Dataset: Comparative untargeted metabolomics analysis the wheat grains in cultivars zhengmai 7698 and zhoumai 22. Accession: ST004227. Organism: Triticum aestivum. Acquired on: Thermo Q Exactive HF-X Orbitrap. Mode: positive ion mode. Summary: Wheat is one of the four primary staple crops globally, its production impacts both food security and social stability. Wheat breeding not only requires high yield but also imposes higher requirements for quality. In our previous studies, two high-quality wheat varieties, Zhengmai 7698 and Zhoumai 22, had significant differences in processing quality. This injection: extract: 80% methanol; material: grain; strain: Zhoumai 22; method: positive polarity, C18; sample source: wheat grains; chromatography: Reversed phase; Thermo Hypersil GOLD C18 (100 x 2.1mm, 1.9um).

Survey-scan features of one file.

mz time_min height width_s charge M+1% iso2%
233.1175 10.45 1.5e7 5 1 12 -
207.1018 10.45 1.4e7 5 - - -
467.3501 10.45 1.3e7 5 1 39 -
481.3657 10.45 1.2e7 5 1 30 -
343.2267 10.45 1.0e7 5 1 31 -
721.3565 10.45 7.3e6 6 1 56 -
356.2926 10.45 7.0e6 7 - - -
517.3278 10.45 4.7e6 9 - - -
221.1175 10.45 4.6e6 5 - - -
585.4487 10.45 4.5e6 16 - - -
369.2414 10.45 4.4e6 3 - - -
409.3462 10.46 7.6e6 10 1 28 -
787.5085 10.46 6.7e6 14 1 35 -
448.2604 10.46 5.2e6 2 - - -
289.1800 10.46 5.2e6 5 - - -
515.2754 10.46 3.9e6 5 - - -
379.3183 10.47 1.2e7 5 1 26 -
429.2975 10.47 9.9e6 6 1 36 -
498.9018 10.47 7.2e6 8 - - -
566.8881 10.47 5.5e6 7 - - -
732.6263 10.48 1.5e7 5 1 48 -
455.3340 10.48 8.3e6 6 1 29 -
447.2390 10.48 6.2e6 3 1 35 -
413.3035 10.48 6.2e6 5 - - -
221.6299 10.48 4.0e6 5 - - -
355.2824 10.48 3.8e6 41 - - -
786.5050 10.49 1.4e7 16 - - -
443.2690 10.49 6.2e6 5 - - -
995.5913 10.49 5.4e6 17 1 54 -
828.4737 10.49 5.3e6 8 - - -
267.1568 10.49 4.8e6 44 - - -
424.8970 10.49 4.5e6 8 - - -
854.4891 10.49 4.4e6 10 - - -
415.2221 10.50 2.1e7 7 - - -
400.2738 10.50 1.6e7 5 1 22 -
322.2516 10.50 5.2e6 7 - - -
436.2350 10.50 4.7e6 5 - - -
316.3215 10.50 4.1e6 5 - - -
443.3518 10.51 2.1e7 5 1 40 -
430.9140 10.51 1.6e7 8 - - -
362.9261 10.51 1.2e7 9 - - -
383.3047 10.51 1.1e7 6 - - -
664.5845 10.51 9.8e6 4 1 40 -
405.2765 10.51 5.8e6 7 - - -
505.1910 10.51 5.7e6 6 - - -
929.2249 10.51 5.5e6 8 1 68 54
185.1149 10.51 5.4e6 94 - - -
634.8759 10.51 4.8e6 6 - - -
416.3215 10.51 4.7e6 5 - - -
702.8639 10.51 4.1e6 6 - - -
374.2642 10.52 2.0e7 5 1 23 -
748.6213 10.52 9.7e6 3 1 41 -
503.4438 10.52 6.9e6 24 1 47 -
311.2190 10.52 6.4e6 44 - - -
707.1689 10.53 2.4e7 5 1 65 50
702.2130 10.53 5.0e6 5 1 49 42
416.2258 10.53 4.0e6 7 - - -
284.2539 10.54 1.0e7 5 - - -
718.6470 10.55 1.4e7 6 1 55 15
306.3205 10.55 5.9e6 7 - - -
604.4975 10.55 4.4e6 5 - - -
614.3408 10.55 4.3e6 7 - - -
467.2442 10.56 1.3e7 5 1 37 -
463.2816 10.56 1.0e7 14 1 35 -
696.5533 10.56 4.2e6 4 - - -
451.3184 10.57 8.4e6 5 1 38 -
495.3083 10.57 6.4e6 5 1 33 -
667.4547 10.57 4.2e6 7 - - -
935.7306 10.58 2.2e7 25 1 63 -
744.5496 10.58 1.9e7 21 - - -
391.2843 10.58 1.1e7 6 1 32 -
149.0233 10.58 1.1e7 6 - - -
163.0390 10.58 9.0e6 7 - - -
369.2849 10.58 8.0e6 5 1 39 -
457.1846 10.58 7.4e6 6 1 22 -
531.1891 10.58 6.9e6 7 1 27 -
525.1727 10.58 6.8e6 8 - - -
487.2793 10.58 5.7e6 7 1 25 -
181.0497 10.58 5.6e6 6 - - -
775.5329 10.58 5.5e6 7 - - -
441.2980 10.58 3.8e6 26 - - -
519.2610 10.59 2.2e7 5 1 31 -
321.2103 10.59 1.5e7 5 1 23 -
699.4521 10.59 1.5e7 5 1 41 14
764.5640 10.59 1.5e7 9 1 45 -
770.5690 10.59 1.3e7 15 1 51 -
497.2792 10.59 1.3e7 5 1 32 -
573.4881 10.59 1.1e7 14 1 35 -
603.4659 10.59 1.0e7 4 1 40 -
389.1976 10.59 9.4e6 5 1 21 -
785.4905 10.59 8.6e6 9 - - -
792.5505 10.59 8.4e6 7 1 52 27
663.4811 10.59 8.1e6 6 1 45 -
599.1769 10.59 7.2e6 7 1 25 -
385.2624 10.59 5.7e6 6 - - -
449.3025 10.59 5.4e6 8 - - -
625.4481 10.59 5.2e6 4 1 37 -
767.5380 10.59 5.1e6 20 - - -
425.3233 10.59 4.9e6 5 - - -
730.3518 10.59 4.9e6 23 - - -
339.2207 10.59 4.8e6 5 - - -
463.3183 10.60 1.2e7 5 1 37 -
629.5109 10.60 7.7e6 9 - - -
1106.7741 10.60 6.8e6 5 1 78 52
355.2604 10.60 4.1e6 3 - - -
467.3866 10.61 8.0e6 6 1 43 -
743.4622 10.61 6.3e6 7 1 41 -
441.3356 10.61 5.2e6 5 1 32 -
551.5032 10.61 4.9e6 7 - - -
453.3707 10.62 6.1e6 7 1 46 -
870.5226 10.63 1.8e7 14 1 51 -
674.2893 10.63 1.2e7 13 1 37 -
736.4887 10.63 9.9e6 9 1 49 -
667.1636 10.63 5.9e6 10 - - -
409.7542 10.63 4.9e6 8 2 58 -
256.2635 10.64 1.3e7 5 1 18 -
381.3201 10.65 2.4e7 6 - - -
381.3344 10.65 1.2e7 4 - - -
714.5063 10.65 1.0e7 11 1 54 -
685.5353 10.65 9.1e6 4 1 54 -
793.6679 10.65 6.6e6 5 1 53 -
679.5176 10.65 5.4e6 4 - - -
665.4964 10.66 1.1e7 9 1 46 -
671.4855 10.66 8.5e6 6 1 43 -
427.2896 10.66 7.5e6 6 - - -
833.5394 10.66 4.0e6 7 - - -
371.3163 10.66 1.2e7 11 - - -
378.2894 10.66 1.0e7 3 2 56 -
299.2939 10.66 8.5e6 6 - - -
403.2783 10.66 7.0e6 6 - - -
533.2373 10.66 6.5e6 5 - - -
465.2488 10.66 5.9e6 5 - - -
571.2199 10.66 5.1e6 3 - - -
267.2684 10.67 1.6e7 5 1 20 -
744.6629 10.67 1.3e7 8 1 34 -
376.3412 10.67 1.1e7 6 - - -
397.2723 10.67 9.4e6 5 - - -
310.2705 10.67 9.1e6 6 - - -
485.3607 10.67 8.1e6 7 - - -
517.2723 10.67 7.1e6 6 - - -
439.3182 10.67 6.8e6 7 - - -
532.9407 10.67 6.2e6 3 - - -
355.2514 10.67 5.8e6 5 - - -
592.3976 10.67 5.5e6 5 - - -
302.1446 10.67 4.4e6 58 - - -
741.5678 10.68 1.2e7 12 1 29 -
221.6367 10.68 1.1e7 6 - - -
353.7875 10.68 9.3e6 6 2 53 -
722.6806 10.68 8.3e6 6 1 55 -
593.5972 10.68 5.5e6 6 - - -
511.2550 10.68 5.0e6 6 - - -
219.2110 10.68 4.4e6 7 - - -
198.1854 10.69 1.8e7 6 1 13 -
184.1698 10.69 1.4e7 6 - - -
142.1227 10.69 7.7e6 6 - - -
149.1326 10.69 7.4e6 6 - - -
268.2999 10.69 5.7e6 7 - - -
163.1482 10.69 5.6e6 6 - - -
268.2634 10.70 2.1e7 6 1 24 -
702.6009 10.70 8.8e6 7 1 38 -
128.1071 10.70 6.4e6 6 - - -
221.6310 10.70 5.7e6 7 - - -
533.3807 10.70 5.4e6 6 - - -
381.1612 10.70 5.2e6 4 - - -
191.1797 10.70 4.6e6 6 - - -
109.1015 10.70 4.6e6 6 - - -
233.2264 10.70 4.3e6 5 - - -
223.2058 10.70 3.9e6 6 - - -
330.6835 10.70 3.8e6 6 - - -
226.2166 10.71 2.5e7 6 1 18 -
212.2010 10.71 1.8e7 7 1 19 -
170.1539 10.71 1.2e7 6 - - -
348.2656 10.71 1.1e7 10 1 25 -
156.1384 10.71 8.2e6 7 - - -
135.1169 10.71 7.4e6 6 - - -
121.1013 10.71 6.9e6 6 - - -
114.0916 10.71 5.7e6 8 - - -
177.1639 10.71 4.7e6 6 - - -
468.2673 10.71 4.7e6 8 - - -
372.3188 10.71 4.1e6 9 - - -
139.1117 10.71 4.0e6 5 - - -
556.5299 10.72 5.5e6 9 - - -
329.2843 10.72 5.2e6 6 - - -
237.2214 10.72 3.9e6 7 - - -
251.2369 10.72 3.9e6 6 - - -
209.1903 10.72 3.8e6 6 - - -
292.2999 10.72 3.8e6 7 - - -
740.5643 10.73 2.5e7 11 - - -
331.9152 10.73 7.2e6 6 - - -
310.4052 10.73 5.2e6 7 - - -
309.9707 10.73 5.0e6 5 - - -
356.9095 10.73 4.4e6 41 - - -
177.0548 10.73 4.2e6 20 - - -
380.2839 10.73 3.7e6 4 - - -
902.8167 10.74 8.6e6 10 1 67 -
462.2505 10.74 4.3e6 8 - - -
535.3961 10.75 5.2e6 6 - - -
550.3869 10.76 1.9e7 8 1 51 12
347.2915 10.76 1.8e7 5 - - -
815.5275 10.76 1.6e7 9 1 48 18
310.2925 10.76 1.2e7 5 - - -
883.5302 10.76 9.3e6 32 1 48 -
424.8967 10.76 4.8e6 40 - - -
333.2769 10.77 1.2e7 3 - - -
736.6081 10.77 9.1e6 10 1 54 -
601.4437 10.77 8.7e6 8 1 36 -
410.3104 10.77 3.7e6 8 - - -
572.3692 10.78 8.6e6 9 1 42 -
956.6654 10.78 4.4e6 6 1 76 -
332.3223 10.79 1.9e7 6 - - -
397.3469 10.79 1.3e7 6 1 29 -
615.4361 10.79 9.2e6 11 - - -
669.4695 10.79 7.9e6 18 - - -
615.5415 10.79 7.9e6 10 - - -
905.5114 10.79 4.9e6 13 - - -
625.3817 10.80 9.3e6 8 1 39 -
835.5518 10.80 5.0e6 8 - - -
419.3281 10.82 9.5e6 7 1 32 -
449.3028 10.82 6.9e6 9 - - -
315.2271 10.82 5.0e6 5 - - -
342.1158 10.83 9.0e6 104 - - -
437.1926 10.83 4.4e6 23 - - -
657.5056 10.83 4.4e6 9 - - -
616.4395 10.83 4.3e6 10 - - -
495.2996 10.84 2.1e7 5 1 29 -
661.4645 10.84 1.6e7 9 1 37 -
683.4835 10.84 8.4e6 10 1 43 -
473.3175 10.84 4.8e6 5 - - -
413.3049 10.85 1.2e7 5 1 34 -
977.5809 10.85 4.3e6 6 1 48 -
631.4691 10.86 2.5e7 8 1 40 14
610.5404 10.86 2.2e7 10 1 40 -
353.2429 10.86 7.5e6 5 - - -
659.4493 10.86 6.3e6 15 - - -
994.7387 10.86 6.3e6 12 - - -
1015.4713 10.86 4.8e6 17 1 64 -
910.7178 10.87 1.4e7 19 - - -
915.7042 10.87 1.4e7 20 - - -
1208.0030 10.87 1.2e7 7 1 81 37
643.4551 10.87 1.1e7 8 1 42 -
617.4749 10.87 1.0e7 5 1 43 -
947.4838 10.87 9.3e6 15 1 54 -
256.0792 10.87 5.7e6 106 - - -
407.3131 10.88 1.4e7 5 1 28 -
317.2452 10.88 7.7e6 4 - - -
615.4468 10.88 6.7e6 3 1 49 -
584.5019 10.88 4.5e6 9 - - -
435.3228 10.88 4.4e6 23 - - -
693.4543 10.88 3.8e6 5 - - -
792.5955 10.89 2.7e7 9 1 49 14
647.1654 10.89 1.1e7 6 1 61 40
503.4436 10.89 7.3e6 11 1 40 -
830.5546 10.89 4.8e6 11 - - -
995.7411 10.89 4.2e6 12 - - -
909.7150 10.90 2.2e7 20 - - -
934.7186 10.90 9.8e6 34 - - -
916.7079 10.90 8.8e6 14 - - -
949.7093 10.90 6.8e6 33 - - -
409.3290 10.90 6.3e6 5 - - -
855.4994 10.90 5.5e6 27 - - -
752.6028 10.90 4.1e6 12 1 54 -
427.3569 10.91 2.0e7 6 1 33 -
566.8884 10.91 1.1e7 35 - - -
634.8758 10.91 8.1e6 32 - - -
451.3183 10.91 6.3e6 5 - - -
501.3547 10.91 5.2e6 5 - - -
1466.0103 10.93 6.0e6 6 1 93 49
819.5374 10.93 4.8e6 10 1 61 -
221.6309 10.93 3.8e6 8 - - -
647.4490 10.94 1.8e7 5 1 44 -
1055.7434 10.94 6.4e6 10 1 80 -
1275.9264 10.94 6.1e6 8 1 93 -
703.4535 10.94 4.1e6 6 - - -
158.9641 10.95 2.2e7 40 - - -
358.3078 10.95 1.6e7 5 - - -
864.6530 10.95 1.1e7 11 - - -
680.4803 10.95 8.7e6 9 1 43 -
776.5793 10.95 8.1e6 9 1 43 -
670.4115 10.95 6.6e6 9 1 42 -
1125.7652 10.95 6.4e6 5 1 73 41
461.4348 10.95 4.3e6 9 - - -
423.3251 10.95 3.9e6 5 - - -
551.3283 10.96 1.5e7 8 1 31 -
336.3258 10.96 6.8e6 5 - - -
389.7381 10.96 5.8e6 8 2 57 -
1305.9652 10.96 4.2e6 10 - - -
753.4226 10.97 2.0e7 8 1 42 12
495.2656 10.97 9.3e6 9 1 30 -
1325.8999 10.97 7.5e6 6 1 102 37
298.3104 10.97 6.7e6 5 - - -
708.5129 10.97 6.5e6 9 - - -
1342.9273 10.97 6.1e6 6 1 109 -
359.2920 10.98 8.3e6 4 - - -
920.4611 10.98 6.8e6 8 1 59 -
865.6548 10.98 6.3e6 10 - - -
786.4941 10.98 6.1e6 9 - - -
149.8726 10.98 5.4e6 7 - - -
561.4875 10.98 5.0e6 9 - - -
732.5523 10.99 2.5e7 36 1 45 -
1402.9697 10.99 2.3e7 6 1 96 50
852.4736 10.99 1.2e7 8 1 47 -
685.3792 10.99 7.1e6 6 - - -
149.7611 10.99 5.0e6 7 - - -
1480.0375 10.99 4.8e6 6 1 114 50
104.3977 11.00 2.3e7 5 - - -
702.5061 11.00 6.3e6 7 1 54 -
719.4621 11.00 4.2e6 8 - - -
479.3128 11.00 4.1e6 5 - - -
785.4898 11.01 1.9e7 9 - - -
933.7142 11.01 1.6e7 35 - - -
789.6121 11.01 8.1e6 19 - - -
1109.7324 11.01 5.4e6 5 - - -
601.4800 11.02 1.4e7 15 1 47 -
448.2903 11.02 9.0e6 6 - - -
777.5449 11.02 7.2e6 12 - - -
832.5829 11.02 6.2e6 24 - - -
815.5265 11.02 6.1e6 7 - - -
449.3036 11.02 5.9e6 5 - - -
1309.8098 11.02 4.5e6 6 1 97 -
647.3634 11.03 1.8e7 8 1 42 12
104.5115 11.03 1.0e7 8 - - -
955.5750 11.03 6.3e6 8 1 50 -
995.5919 11.03 6.2e6 6 1 64 -
625.3818 11.03 6.1e6 8 1 43 -
947.6937 11.03 5.6e6 27 - - -
221.6269 11.03 4.2e6 6 - - -
104.6207 11.03 4.2e6 9 - - -
104.5092 11.04 1.3e7 9 - - -
934.6459 11.04 8.9e6 9 1 69 -
770.8505 11.04 5.0e6 26 - - -
447.2869 11.05 2.8e7 6 - - -
104.3982 11.05 2.3e7 8 - - -
586.5168 11.05 1.6e7 7 1 35 -
702.8630 11.05 8.6e6 27 - - -
639.5584 11.05 7.8e6 10 1 42 -
478.2867 11.05 6.2e6 10 - - -
362.9260 11.06 1.6e7 41 - - -
951.7252 11.06 1.1e7 26 - - -
1007.5881 11.06 6.5e6 9 1 55 -
351.2868 11.07 2.5e7 5 1 27 -
655.4678 11.07 1.6e7 10 1 39 18
645.4700 11.07 1.2e7 8 1 47 -
593.5138 11.07 1.1e7 9 1 47 -
349.3100 11.07 6.5e6 5 - - -
564.5351 11.07 5.7e6 9 1 47 -
928.7269 11.07 4.1e6 27 - - -
769.5572 11.08 1.1e7 17 - - -
629.4752 11.08 9.3e6 12 1 38 -
979.5959 11.09 2.9e7 6 1 57 18
797.5169 11.09 2.6e7 6 1 49 16
931.6992 11.09 1.2e7 29 - - -
1256.0035 11.09 8.2e6 8 1 75 47
952.7289 11.09 6.7e6 25 - - -
646.2576 11.09 4.6e6 7 - - -
894.7149 11.09 4.3e6 19 - - -
707.4832 11.10 7.2e6 11 1 43 -
790.5342 11.10 5.6e6 10 - - -
443.3342 11.10 4.0e6 42 - - -
714.5516 11.10 3.9e6 5 - - -
736.5333 11.11 2.8e7 6 1 46 9
768.5535 11.11 2.1e7 17 - - -
430.9138 11.11 2.1e7 41 1 11 -
498.9012 11.11 1.2e7 37 - - -
696.5406 11.11 8.2e6 6 1 49 -
781.1874 11.12 1.8e7 5 1 75 59
752.5198 11.13 2.4e7 15 1 45 -
577.5191 11.13 2.1e7 16 1 42 -
893.7115 11.13 1.8e7 18 - - -
776.2322 11.13 7.3e6 5 1 70 53
814.5610 11.13 6.8e6 8 1 50 -
794.5663 11.13 6.3e6 22 1 56 -
836.5402 11.13 5.3e6 9 - - -
427.3569 11.13 5.2e6 7 1 35 -
197.0786 11.15 6.7e6 96 - - -
435.3236 11.15 5.2e6 5 - - -
157.0836 11.15 4.4e6 94 - - -
953.7375 11.15 4.0e6 33 - - -
655.4917 11.16 2.6e7 13 1 49 -
294.9388 11.16 1.0e7 38 - - -
774.5934 11.16 4.3e6 16 - - -
373.2688 11.16 3.9e6 5 - - -
702.3203 11.17 1.3e7 9 - - -
597.4876 11.17 9.3e6 12 1 48 -
927.7249 11.17 7.5e6 30 - - -
106.8405 11.17 4.0e6 6 - - -
838.8381 11.17 3.9e6 25 - - -
1199.7721 11.18 5.0e6 7 1 79 -
590.1960 11.19 5.4e6 5 1 26 -
941.6989 11.19 5.0e6 18 1 60 -
851.7115 11.20 9.6e6 12 1 65 -
761.5547 11.20 5.7e6 4 - - -
631.4924 11.20 5.6e6 8 1 42 -
320.2924 11.20 5.6e6 5 - - -
397.3827 11.21 2.4e7 10 1 32 -
805.5521 11.21 1.7e7 15 - - -
298.3104 11.21 9.7e6 5 - - -
801.6616 11.21 6.0e6 9 - - -
703.3231 11.21 5.1e6 8 - - -
324.2897 11.22 6.3e6 9 1 24 -
201.0735 11.22 3.8e6 101 - - -
